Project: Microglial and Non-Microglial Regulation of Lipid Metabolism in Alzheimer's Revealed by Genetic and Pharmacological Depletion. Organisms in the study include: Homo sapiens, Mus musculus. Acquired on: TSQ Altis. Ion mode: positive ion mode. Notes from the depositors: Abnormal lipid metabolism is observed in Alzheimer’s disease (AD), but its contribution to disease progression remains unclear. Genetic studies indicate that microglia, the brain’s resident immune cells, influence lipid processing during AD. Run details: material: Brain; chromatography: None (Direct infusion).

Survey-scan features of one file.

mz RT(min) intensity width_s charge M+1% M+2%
913.6 0.74 4.3e5 4 - - -
910.3 0.74 4.1e5 18 - - -
578.4 0.74 3.7e5 5 - - -
960.3 0.74 3.7e5 277 - - -
989.3 0.74 3.3e5 10 - - -
624.2 0.74 3.0e5 6 - - -
943.2 0.74 2.5e5 4 - - -
662.9 0.74 4.0e5 5 - - -
611.9 0.74 3.8e5 5 - - -
973.1 0.74 3.6e5 11 - - -
997.2 0.74 3.4e5 18 - - -
631.7 0.74 3.4e5 3 - - -
981.2 0.74 3.0e5 12 - - -
918.9 0.76 4.1e5 8 - - -
884.9 0.76 2.7e5 17 - - -
943.7 0.77 3.4e5 11 - - -
986.0 0.77 3.0e5 4 - - -
825.1 0.78 3.9e5 5 - - -
556.0 0.78 3.8e5 7 - - -
636.1 0.78 3.7e5 4 - - -
886.5 0.78 3.5e5 5 - - -
972.4 0.78 3.3e5 10 - - -
982.6 0.78 3.2e5 6 - - -
914.9 0.78 2.8e5 5 - - -
531.9 0.78 2.1e5 5 - - -
978.5 0.79 3.8e5 14 - - -
899.6 0.79 3.7e5 8 - - -
906.9 0.79 3.4e5 8 - - -
608.1 0.79 2.9e5 6 - - -
953.9 0.79 2.7e5 5 - - -
958.1 0.79 3.7e5 6 - - -
660.1 0.79 3.5e5 6 - - -
879.8 0.79 3.4e5 5 - - -
924.8 0.79 3.4e5 13 - - -
897.0 0.79 3.1e5 6 - - -
987.7 0.79 3.1e5 11 - - -
956.9 0.79 2.9e5 7 - - -
975.8 0.79 2.8e5 6 - - -
937.4 0.80 4.0e5 5 - - -
733.7 0.80 3.7e5 8 - - -
